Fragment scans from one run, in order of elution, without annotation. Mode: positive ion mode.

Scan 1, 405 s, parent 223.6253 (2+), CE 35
104.0534:999;244.1658:851;70.0659:775
226.0431:760;56.0503:711;227.0223:696
84.0815:667;149.0237:631;147.1131:552
175.0905:480;74.0609:413;129.1026:409
315.2030:343;199.6241:330;203.5807:300
141.1025:297;130.0688:287;145.0691:278
165.0551:265;130.0867:260;226.1556:237
159.0767:232

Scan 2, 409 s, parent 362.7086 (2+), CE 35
169.0975:999;72.0816:956;143.1181:722
70.0659:715;346.1797:630;69.0343:435
240.1710:363;127.0869:354;292.1329:312
255.1456:210;155.0814:204;249.1459:189
400.2329:188;274.1577:184;86.0971:175
129.0188:174;304.8793:173;206.5365:172
554.3053:165;129.1025:161;171.1138:158
175.1187:157

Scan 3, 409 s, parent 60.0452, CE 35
60.0452:999;57.0268:24;57.0209:22
52.9194:22;52.4943:20

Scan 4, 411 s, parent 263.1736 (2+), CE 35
86.0971:999;157.1339:810;244.1658:618
70.0659:451;341.2186:415;129.1026:202
147.1131:171;226.1552:128;130.0866:118
126.0553:84;146.0274:80;87.1005:72
84.0814:72;98.0605:67;304.8752:66
185.1289:60;213.1241:59;116.0712:52
69.0707:48;342.2218:47;158.1371:45
64.2330:41

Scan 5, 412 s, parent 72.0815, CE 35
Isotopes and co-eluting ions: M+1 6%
55.0551:999;72.0816:672;57.0582:309
56.0503:63;53.0395:35

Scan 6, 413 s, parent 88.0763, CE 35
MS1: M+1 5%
88.0763:999;70.0660:32;72.0452:25
64.0853:7;52.9730:5

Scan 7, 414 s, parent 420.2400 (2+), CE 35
188.0711:999;86.0607:672;149.0235:600
171.0767:559;356.2118:505;70.0659:417
356.7131:285;598.3666:255;342.1954:254
71.0863:251;72.0816:250;329.1942:243
199.0721:238;143.0820:218;129.1025:214
428.2632:213;86.0971:196;255.1458:181
85.1019:179;312.1664:177;146.0603:170
284.1606:169

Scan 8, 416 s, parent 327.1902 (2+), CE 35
70.0659:999;72.0815:690;249.1456:476
400.2311:387;110.0719:249;195.1133:231
127.0871:229;212.0953:203;329.1935:195
497.2849:177;98.9849:177;327.1871:164
554.3060:158;156.0772:152;255.1460:149
238.1192:140;175.1191:139;194.1292:125
112.0875:124;249.6477:121;155.0820:117
344.9768:108

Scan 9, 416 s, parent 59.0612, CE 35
59.0612:999;54.0452:6

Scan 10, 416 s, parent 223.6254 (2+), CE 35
104.0534:999;244.1658:786;70.0659:707
56.0503:607;84.0815:562;147.1130:557
129.1026:408;175.0903:372;227.0226:339
74.0608:334;199.6239:331;130.0866:316
315.2035:303;130.0689:277;226.0431:263
141.1025:260;61.0115:252;149.0236:247
165.0551:205;226.1552:198;304.8755:178
202.5705:163

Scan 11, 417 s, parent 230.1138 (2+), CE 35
70.0659:999;184.1084:559;230.1138:516
213.0871:172;133.0611:108;149.0710:38
166.0976:31;104.0533:29;175.1192:24
167.0817:23;72.0815:22;56.0503:21

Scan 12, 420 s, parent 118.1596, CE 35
72.0815:999;55.0551:91

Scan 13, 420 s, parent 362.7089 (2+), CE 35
72.0815:999;143.1181:921;169.0974:831
346.1803:579;70.0659:527;69.0343:388
127.0870:367;240.1714:354;400.2315:322
292.1332:283;554.3060:281;118.0868:264
86.0972:219;171.1131:212;329.1943:196
249.1455:195;129.0186:185;129.1025:175
255.1452:172;155.0819:162;222.1612:145
274.1584:123

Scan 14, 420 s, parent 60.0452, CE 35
60.0452:999;53.0875:24;57.0639:22
52.9693:20;53.1057:19

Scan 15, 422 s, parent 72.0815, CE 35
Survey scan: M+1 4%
55.0551:999;72.0815:672;57.0581:324
56.0503:56;53.0394:34

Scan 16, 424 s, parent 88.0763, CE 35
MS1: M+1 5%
88.0764:999;70.0660:31;72.0452:26
82.9926:5;82.8722:5

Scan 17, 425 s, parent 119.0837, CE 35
72.0816:999;73.0849:151;55.0551:101
66.9453:28;97.9373:21

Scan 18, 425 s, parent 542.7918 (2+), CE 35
188.0711:999;659.3112:907;129.1025:595
330.1599:338;157.0976:309;660.3121:265
304.8694:249;86.0607:218;155.0820:216
244.1300:216;205.0976:212;86.0972:206
225.1605:180;829.4128:168;127.0869:155
101.0715:153;143.1183:148;146.0604:143
171.0766:137;299.1351:132;226.1195:128
313.1877:124

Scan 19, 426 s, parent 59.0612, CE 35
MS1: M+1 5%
59.0612:999;52.9174:9;56.9884:8

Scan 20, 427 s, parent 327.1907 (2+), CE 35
70.0659:999;72.0816:646;249.1453:481
400.2316:468;212.0956:333;230.1143:233
329.1935:211;175.1194:190;280.1183:172
127.0871:158;497.2831:150;112.0873:150
156.0771:148;110.0717:142;141.1023:127
304.8736:122;155.0819:118;255.1458:112
554.3064:90;309.1611:87;215.1145:87
227.0636:83

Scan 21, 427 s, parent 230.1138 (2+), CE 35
70.0659:999;230.1138:421;184.1083:419
329.1937:176;104.0534:175;213.0872:155
56.0503:127;175.1193:126;133.0611:108
61.0115:67;272.1721:55;74.0608:50
166.0973:40;206.6190:40;116.0710:38
127.0869:33;158.0928:32;149.0713:31
339.1779:29;312.1657:26;72.0816:25
255.1455:24

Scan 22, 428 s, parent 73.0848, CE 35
55.0550:999;57.0581:326;56.0503:73
56.0584:65;73.0849:47

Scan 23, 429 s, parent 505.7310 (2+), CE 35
70.0659:999;244.1293:613;127.0868:198
244.1655:187;171.0766:181;129.1024:141
155.0817:137;86.0605:123;116.0707:120
467.2287:110;242.1137:106;226.1187:97
118.0868:86;84.0813:85;84.0451:80
279.1341:80;454.1931:78;413.0140:78
394.8094:72;147.0764:70;805.3780:70
975.8359:69

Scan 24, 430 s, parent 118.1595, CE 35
72.0816:999;55.0551:76;73.0849:24

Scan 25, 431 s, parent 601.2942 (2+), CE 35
86.0607:999;414.2354:994;171.0768:807
285.1199:671;244.1658:593;508.2645:589
618.3254:543;143.0818:502;159.0767:367
141.0660:360;508.7642:332;129.1027:278
301.1874:275;155.0818:234;1015.5204:226
226.1554:215;415.2384:209;731.4085:191
370.2093:189;86.0971:176;187.0720:176
120.0812:165

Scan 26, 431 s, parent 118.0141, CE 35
72.0816:999;55.0551:86

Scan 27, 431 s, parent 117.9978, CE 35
72.0815:999;55.0551:85

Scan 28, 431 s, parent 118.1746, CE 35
72.0815:999;55.0551:88

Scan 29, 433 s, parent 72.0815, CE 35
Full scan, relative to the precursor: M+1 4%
55.0551:999;72.0815:650;57.0581:319
56.0503:59;53.0394:26

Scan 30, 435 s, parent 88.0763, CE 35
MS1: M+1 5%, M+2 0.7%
88.0764:999;70.0659:21;72.0452:19
82.8766:6;73.9759:6

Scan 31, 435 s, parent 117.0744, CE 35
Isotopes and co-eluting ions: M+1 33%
72.0815:999;70.0659:125;55.0551:90

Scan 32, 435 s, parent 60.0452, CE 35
60.0452:999;55.0045:33;53.0542:32
55.0365:30;57.0998:28

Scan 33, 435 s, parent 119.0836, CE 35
72.0816:999;73.0850:135;55.0551:104
56.0585:26;76.0618:24;66.9498:23
82.9413:22;75.9597:22;108.9808:22

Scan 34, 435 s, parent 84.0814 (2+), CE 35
84.0815:999;56.0504:213;136.0110:50
72.5127:49;166.4609:46;69.5410:46
61.5706:45;61.5989:44;75.7221:44
146.6171:43;79.0525:43;114.9802:42
145.2598:42;54.4548:41;61.7959:41
55.0551:41;61.6241:40;62.8958:36

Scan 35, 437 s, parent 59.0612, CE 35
59.0612:999;59.0871:12

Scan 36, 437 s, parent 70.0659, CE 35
70.0659:999;68.0503:17;54.9783:7
57.0774:6;57.0720:6;52.9977:6
62.0391:6

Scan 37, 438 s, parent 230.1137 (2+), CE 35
70.0659:999;230.1138:421;213.0871:182
104.0533:135;329.1934:129;133.0610:106
175.1192:98;184.1082:85;56.0503:79
61.0115:40;116.0711:37;272.1718:37
127.0871:37;74.0608:32;339.1779:31
255.1451:22;206.6190:22;72.0816:21

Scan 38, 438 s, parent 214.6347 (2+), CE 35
72.0816:999;329.1935:371;175.1190:354
70.0659:347;90.0921:294;125.0069:223
304.8723:156;169.0760:147;272.1717:135
116.0709:121;127.0868:96;170.0650:69
155.0813:67;66.6104:63;168.1129:62
66.6900:61;61.0463:61;61.5336:60
69.4240:59;75.6536:59;72.4676:58
197.0927:58

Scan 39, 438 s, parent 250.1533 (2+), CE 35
70.0659:999;329.1936:359;72.0815:292
143.1181:260;400.2301:254;175.1191:237
401.2331:142;255.1455:137;71.0693:135
127.0870:125;141.1023:113;158.0926:72
215.1142:65;84.0815:64;312.1673:60
330.1967:60;272.1707:58;114.1029:52
383.2035:50;140.0823:49;66.7666:46
155.0822:46

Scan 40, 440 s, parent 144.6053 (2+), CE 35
99.0558:999;86.0971:928;175.1195:925
70.0659:706;116.0709:512;102.0555:493
85.0291:412;158.0928:283;202.3872:276
202.3756:259;60.0565:254;62.0609:209
130.0977:185;69.9204:157;69.9920:121
79.5080:120;79.6354:118;61.8270:117
67.3031:117;67.0745:114;225.6929:112
132.0097:108

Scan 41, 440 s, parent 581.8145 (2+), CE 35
612.3096:999;129.1026:829;171.0767:716
183.1497:663;496.7608:659;411.7267:472
86.0607:454;555.2885:437;143.0818:423
143.1180:356;86.0970:322;497.2627:317
127.0868:297;353.2189:280;112.0507:238
992.5175:221;613.3130:220;725.3943:216
155.0816:211;440.2397:183;312.1669:179
704.0341:145

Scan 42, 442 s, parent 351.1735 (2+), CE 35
70.0659:999;329.1931:480;279.1473:407
460.2334:393;130.0864:368;127.0867:268
304.8757:268;153.1028:221;175.1191:211
203.9045:198;84.0814:193;145.0611:187
255.1456:168;60.0452:166;201.1056:160
117.0662:157;461.2378:136;104.0534:134
155.0820:124;72.0815:109;312.1665:101
566.2056:95

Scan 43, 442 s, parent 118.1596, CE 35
72.0815:999;55.0551:74;73.0850:21

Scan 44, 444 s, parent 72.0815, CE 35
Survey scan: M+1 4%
55.0551:999;72.0815:684;57.0581:304
56.0503:56;53.0394:38

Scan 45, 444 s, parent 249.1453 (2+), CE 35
70.0659:999;400.2309:421;329.1934:219
255.1456:154;175.1192:142;141.1026:134
146.0272:124;72.0816:98;304.8780:83
312.1674:74;143.1182:70;100.0221:67
202.9906:61;401.2333:56;158.0928:50
127.0869:45;383.2056:43;156.0769:42
104.0711:42;304.8589:42;140.0822:41
71.0692:40

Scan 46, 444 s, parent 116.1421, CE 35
70.0659:999;71.0692:25

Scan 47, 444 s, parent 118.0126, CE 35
72.0815:999;55.0551:100;71.0692:45
59.0738:26

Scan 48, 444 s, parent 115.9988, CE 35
70.0659:999

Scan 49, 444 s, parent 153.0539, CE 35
135.0303:999;153.0538:837;110.0354:728
128.0458:536;109.0513:172

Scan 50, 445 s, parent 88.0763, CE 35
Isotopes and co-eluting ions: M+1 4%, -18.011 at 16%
88.0763:999;72.0451:26;70.0659:25
55.9982:6;52.0443:5

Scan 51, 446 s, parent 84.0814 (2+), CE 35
84.0815:999;56.0503:173;82.2911:25
122.0177:25;61.2570:24;66.4702:24
69.1562:24;136.9502:23;55.0551:23
82.2938:22;107.8292:22;78.6988:22
66.3583:22;117.8501:21;57.9032:20
66.5299:20;69.2202:20;66.3691:20
59.1761:20;107.3712:20;81.9241:18
53.1806:18

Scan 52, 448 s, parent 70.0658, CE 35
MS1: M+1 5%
70.0659:999;68.0503:21

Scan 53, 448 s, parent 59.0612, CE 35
59.0612:999;58.0660:7

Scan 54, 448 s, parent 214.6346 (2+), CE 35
72.0816:999;329.1935:456;175.1193:370
70.0659:193;272.1719:127;127.0870:109
55.0551:80;312.1670:70;116.0711:64
158.0926:57;330.1967:56;255.1457:54
129.1027:51;155.0819:41;157.0971:38
90.0918:30;73.0848:29;114.1029:29
60.0564:28;136.5896:28;125.0071:28
152.0818:27

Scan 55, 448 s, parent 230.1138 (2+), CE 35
70.0659:999;230.1138:382;213.0872:183
133.0610:100;116.0710:81;175.1191:30
184.1084:29;183.1128:26;104.0533:22
195.0401:22;329.1930:21

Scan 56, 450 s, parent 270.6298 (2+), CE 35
110.0717:999;156.0771:957;152.0569:461
153.0602:366;70.0659:194;75.0559:187
355.1738:174;153.0540:153;169.0609:124
84.0451:121;86.0971:106;116.0708:104
87.0448:103;141.0659:97;227.1138:95
212.0949:94;152.0347:92;183.0762:88
284.1354:87;186.0880:86;118.5640:85
69.4730:85

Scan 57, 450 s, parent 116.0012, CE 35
70.0659:999

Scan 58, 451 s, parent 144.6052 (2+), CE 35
86.0971:999;99.0559:790;175.1193:659
70.0659:545;100.0762:388;116.0711:332
60.0564:268;62.0608:225;130.0976:194
158.0926:194;69.0707:161;126.9090:112
82.0658:109;263.6849:106;98.0607:99
111.9715:99;69.5089:96;269.2806:96
69.5693:95;66.6981:91;61.5247:91
66.6870:90

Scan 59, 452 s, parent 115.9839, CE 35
70.0659:999

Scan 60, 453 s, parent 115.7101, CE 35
70.0659:999

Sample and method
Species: Bacteroides thetaiotaomicron
Mass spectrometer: Thermo Q-Exactive HF
Study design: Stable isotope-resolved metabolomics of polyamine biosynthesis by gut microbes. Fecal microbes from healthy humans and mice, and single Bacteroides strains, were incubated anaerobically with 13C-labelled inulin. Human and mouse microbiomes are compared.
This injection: method: HILIC-HRMS; material: microbial cells; time: 24 h; treatment: 13C-labelled inulin tracer; strain: ATCC 29148
Study: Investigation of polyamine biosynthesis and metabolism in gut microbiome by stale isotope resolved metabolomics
